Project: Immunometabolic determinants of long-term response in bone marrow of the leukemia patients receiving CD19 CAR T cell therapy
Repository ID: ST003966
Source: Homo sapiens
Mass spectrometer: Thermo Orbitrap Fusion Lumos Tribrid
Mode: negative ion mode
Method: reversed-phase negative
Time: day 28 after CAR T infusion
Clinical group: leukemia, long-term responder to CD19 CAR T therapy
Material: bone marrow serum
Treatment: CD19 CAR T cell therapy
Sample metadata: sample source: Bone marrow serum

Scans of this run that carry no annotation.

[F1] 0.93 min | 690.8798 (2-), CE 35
112.985(999)
180.973(164)
248.960(612)
316.947(449)
384.934(235)
452.922(207)
520.908(173)
588.896(137)
656.883(79)
724.870(39)

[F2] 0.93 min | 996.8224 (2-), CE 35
112.985(999)
180.973(216)
248.960(920)
316.947(758)
384.934(412)
452.922(460)
520.909(437)
588.896(508)
656.884(268)
724.871(159)

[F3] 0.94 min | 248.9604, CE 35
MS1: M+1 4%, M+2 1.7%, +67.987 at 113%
44.998(999)
112.985(451)

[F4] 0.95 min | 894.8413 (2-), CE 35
112.985(999)
180.972(186)
248.960(717)
316.947(544)
384.934(346)
452.922(280)
520.909(229)
588.896(181)
656.884(139)
792.858(155)

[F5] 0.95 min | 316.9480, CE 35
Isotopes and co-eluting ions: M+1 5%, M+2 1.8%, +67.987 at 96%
112.985(999)

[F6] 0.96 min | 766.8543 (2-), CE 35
112.985(999)
180.972(170)
248.960(641)
316.947(474)
384.934(249)
452.921(206)
520.908(168)
588.896(157)
656.883(110)
724.870(75)

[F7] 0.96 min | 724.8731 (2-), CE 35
112.985(999)
180.973(178)
248.960(620)
316.947(573)
384.934(326)
452.922(280)
520.908(133)
588.896(56)
656.883(28)
724.870(16)

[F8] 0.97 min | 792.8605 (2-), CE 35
112.985(999)
180.973(183)
248.960(734)
316.947(520)
384.934(476)
452.922(367)
520.909(272)
588.896(135)
656.883(65)
724.870(51)

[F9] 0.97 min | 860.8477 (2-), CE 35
112.985(999)
180.973(192)
248.960(760)
316.947(583)
384.934(365)
452.922(489)
520.908(347)
588.896(223)
656.883(110)
724.870(79)

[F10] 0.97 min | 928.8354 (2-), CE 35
112.985(999)
180.972(196)
248.960(839)
316.947(607)
384.934(458)
452.922(381)
520.908(505)
588.896(356)
656.883(175)
724.870(90)

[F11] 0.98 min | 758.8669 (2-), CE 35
112.985(999)
180.972(172)
248.960(683)
316.947(519)
384.934(279)
452.922(234)
520.908(215)
588.896(193)
656.883(138)
724.870(105)

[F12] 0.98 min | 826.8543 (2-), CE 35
112.985(999)
180.972(180)
248.960(735)
316.947(545)
384.934(318)
452.922(255)
520.909(224)
588.896(193)
656.884(155)
724.871(140)

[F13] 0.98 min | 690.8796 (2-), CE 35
112.985(999)
180.972(160)
248.960(604)
316.947(448)
384.934(236)
452.922(206)
520.908(181)
588.896(143)
656.883(74)
724.870(41)

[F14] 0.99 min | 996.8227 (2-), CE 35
112.985(999)
180.972(205)
248.960(887)
316.947(739)
384.934(409)
452.922(456)
520.909(412)
588.896(457)
656.884(272)
724.871(158)

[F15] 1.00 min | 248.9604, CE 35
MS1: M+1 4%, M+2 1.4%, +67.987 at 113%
44.998(999)
112.985(408)

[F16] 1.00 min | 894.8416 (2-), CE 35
112.985(999)
180.972(188)
248.960(797)
316.947(593)
384.934(344)
452.922(287)
520.909(234)
588.896(190)
656.883(150)
792.857(157)

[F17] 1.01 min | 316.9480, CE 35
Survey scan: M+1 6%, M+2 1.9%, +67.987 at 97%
112.985(999)

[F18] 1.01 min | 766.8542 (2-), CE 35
112.985(999)
180.972(149)
248.959(596)
316.947(416)
384.933(243)
452.921(190)
520.908(155)
588.895(145)
656.882(80)
724.870(71)

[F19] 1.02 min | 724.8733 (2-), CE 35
102.957(82)
104.954(63)
112.985(999)
178.300(76)
180.973(171)
248.960(543)
316.947(531)
384.934(284)
452.922(244)
520.908(93)

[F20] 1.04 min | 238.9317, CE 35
64.952(215)
71.991(93)
74.006(999)
86.024(113)
92.927(103)
94.925(42)
96.922(60)
102.956(48)
120.012(629)
151.984(40)

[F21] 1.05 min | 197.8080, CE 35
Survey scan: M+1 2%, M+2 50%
160.841(385)
162.838(999)
197.807(155)

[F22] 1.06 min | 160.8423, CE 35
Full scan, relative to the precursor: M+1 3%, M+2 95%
44.998(25)
47.015(8)
59.013(13)
71.097(9)
74.915(9)
89.024(9)
92.927(405)
102.957(10)
143.870(9)
160.841(999)

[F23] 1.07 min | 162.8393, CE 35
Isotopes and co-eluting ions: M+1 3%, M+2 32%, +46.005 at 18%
44.998(27)
94.924(280)
99.045(16)
106.880(14)
118.992(23)
119.159(16)
162.838(999)

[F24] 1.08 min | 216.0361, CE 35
42.022(621)
64.097(521)
125.872(999)
132.043(563)
140.105(590)

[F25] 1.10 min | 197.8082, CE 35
160.841(397)
162.838(999)
197.807(169)

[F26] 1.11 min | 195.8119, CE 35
75.008(12)
158.846(22)
160.841(999)
195.810(122)

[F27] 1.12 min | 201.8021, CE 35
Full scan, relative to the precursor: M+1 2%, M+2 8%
69.023(14)
83.092(15)
123.967(14)
164.835(999)
166.832(311)
171.134(17)
190.914(13)
201.801(169)

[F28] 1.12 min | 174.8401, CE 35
41.998(90)
99.925(342)
116.928(999)
131.082(270)
174.839(839)

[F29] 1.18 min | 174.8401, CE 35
41.972(36)
63.977(34)
75.063(33)
88.048(39)
99.925(270)
116.928(999)
131.082(60)
174.839(404)

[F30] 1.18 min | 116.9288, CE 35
73.029(68)
99.925(999)
116.928(516)

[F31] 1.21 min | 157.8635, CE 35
41.998(111)
104.123(62)
122.893(316)
125.873(999)
147.107(64)
157.862(381)

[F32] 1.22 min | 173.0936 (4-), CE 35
111.081(52)
114.933(70)
127.087(27)
128.877(38)
129.103(62)
131.082(581)
136.862(21)
137.873(35)
173.092(999)
178.293(23)

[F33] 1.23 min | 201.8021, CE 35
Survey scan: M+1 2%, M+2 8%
40.019(12)
48.034(11)
52.928(12)
82.890(12)
114.911(13)
115.908(11)
119.927(12)
164.835(999)
166.832(283)
201.801(113)

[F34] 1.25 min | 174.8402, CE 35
44.998(24)
73.029(20)
75.950(14)
90.020(14)
99.925(219)
114.934(19)
116.928(999)
158.190(14)
174.839(143)

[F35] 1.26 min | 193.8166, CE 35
43.962(15)
44.998(48)
68.898(19)
75.008(23)
83.984(16)
158.846(999)
193.815(91)

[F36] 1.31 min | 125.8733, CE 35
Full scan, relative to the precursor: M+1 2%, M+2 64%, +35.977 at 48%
41.998(331)
61.009(405)
98.089(360)
108.054(452)
125.873(999)

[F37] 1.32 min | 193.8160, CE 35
44.998(100)
112.006(35)
149.077(36)
158.208(36)
158.846(999)
193.815(113)

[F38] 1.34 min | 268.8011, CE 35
92.927(999)
94.924(701)
101.940(99)
114.907(156)
114.951(62)
132.917(690)
133.917(146)
152.883(36)
222.025(40)
240.036(39)

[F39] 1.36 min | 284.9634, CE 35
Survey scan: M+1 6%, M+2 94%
92.927(11)
123.877(24)
125.873(999)
160.841(138)

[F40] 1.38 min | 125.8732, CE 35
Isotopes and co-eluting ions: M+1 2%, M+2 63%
82.030(115)
106.954(117)
125.872(999)

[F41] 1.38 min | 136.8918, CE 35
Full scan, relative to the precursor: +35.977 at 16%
44.998(999)
78.959(15)
93.034(37)
93.045(29)
99.925(118)
101.924(11)
136.891(162)

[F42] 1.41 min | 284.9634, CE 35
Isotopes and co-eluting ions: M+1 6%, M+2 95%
87.008(25)
92.928(24)
94.925(19)
116.928(18)
123.878(16)
125.872(999)
146.961(10)
160.841(167)

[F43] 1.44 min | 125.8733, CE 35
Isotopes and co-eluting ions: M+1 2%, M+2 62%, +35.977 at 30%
41.998(222)
42.935(214)
57.975(229)
70.089(183)
82.029(507)
123.127(204)
125.872(999)

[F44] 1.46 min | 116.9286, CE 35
72.045(12)
73.029(31)
74.024(83)
99.925(999)
116.928(588)

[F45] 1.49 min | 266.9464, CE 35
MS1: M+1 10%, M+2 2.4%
98.955(52)
109.933(228)
121.999(999)
123.007(46)
125.928(207)
133.945(123)
152.939(27)
165.005(810)
166.012(52)
248.935(87)

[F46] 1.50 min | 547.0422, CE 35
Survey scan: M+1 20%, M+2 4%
124.015(19)
167.020(999)
168.024(11)
357.030(212)

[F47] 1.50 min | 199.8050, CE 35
41.998(189)
70.102(127)
72.976(126)
78.959(763)
99.925(167)
114.951(228)
125.000(168)
126.973(140)
162.838(999)
164.835(997)

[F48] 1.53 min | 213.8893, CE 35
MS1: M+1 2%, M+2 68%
125.873(999)

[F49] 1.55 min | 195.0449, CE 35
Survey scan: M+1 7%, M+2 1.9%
60.053(282)
61.059(238)
88.015(463)
88.048(583)
89.021(999)
89.054(250)
112.014(370)
113.021(919)
114.027(609)
160.841(212)

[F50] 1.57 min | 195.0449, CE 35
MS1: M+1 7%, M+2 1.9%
88.014(401)
88.048(312)
89.018(342)
89.021(751)
89.051(528)
90.024(790)
113.018(431)
114.024(999)
115.030(786)
160.841(904)

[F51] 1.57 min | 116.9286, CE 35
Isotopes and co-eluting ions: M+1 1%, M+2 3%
73.029(37)
99.925(999)
116.928(550)

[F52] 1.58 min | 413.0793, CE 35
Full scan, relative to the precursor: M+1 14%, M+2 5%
88.015(54)
88.048(73)
89.021(135)
89.054(32)
112.014(156)
113.021(415)
114.027(342)
132.037(30)
195.044(999)
196.048(28)

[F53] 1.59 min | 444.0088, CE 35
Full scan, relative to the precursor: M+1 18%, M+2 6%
133.997(442)
159.976(999)
160.984(188)
176.037(180)
178.053(780)
203.965(344)
204.973(282)
222.042(154)
266.032(329)
292.012(142)

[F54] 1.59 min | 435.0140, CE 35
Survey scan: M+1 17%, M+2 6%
89.021(245)
112.014(175)
113.021(460)
114.027(364)
168.958(256)
195.044(999)
212.981(177)
213.015(227)
241.009(279)
256.971(293)

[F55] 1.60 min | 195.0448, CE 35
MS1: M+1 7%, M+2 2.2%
88.015(307)
88.048(393)
89.021(748)
91.025(368)
96.961(332)
112.956(999)
113.021(399)
114.951(657)
115.025(310)
162.838(301)

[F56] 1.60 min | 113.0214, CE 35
44.998(412)
68.995(999)

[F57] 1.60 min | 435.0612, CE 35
89.021(256)
113.021(440)
114.027(358)
168.958(337)
195.044(999)
212.981(222)
213.014(272)
241.009(341)
256.971(360)
328.989(203)

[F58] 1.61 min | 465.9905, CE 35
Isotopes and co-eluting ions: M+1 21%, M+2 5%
133.997(91)
159.976(155)
176.979(101)
177.045(84)
204.974(71)
221.035(999)
221.977(111)
261.969(53)
288.015(184)
332.005(135)

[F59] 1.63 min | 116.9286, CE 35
73.029(39)
99.925(999)
116.928(585)

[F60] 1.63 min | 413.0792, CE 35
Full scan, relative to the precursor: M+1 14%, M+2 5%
88.015(61)
88.048(77)
89.021(137)
89.054(28)
112.014(158)
113.021(413)
114.027(317)
132.037(35)
195.044(999)
196.048(26)
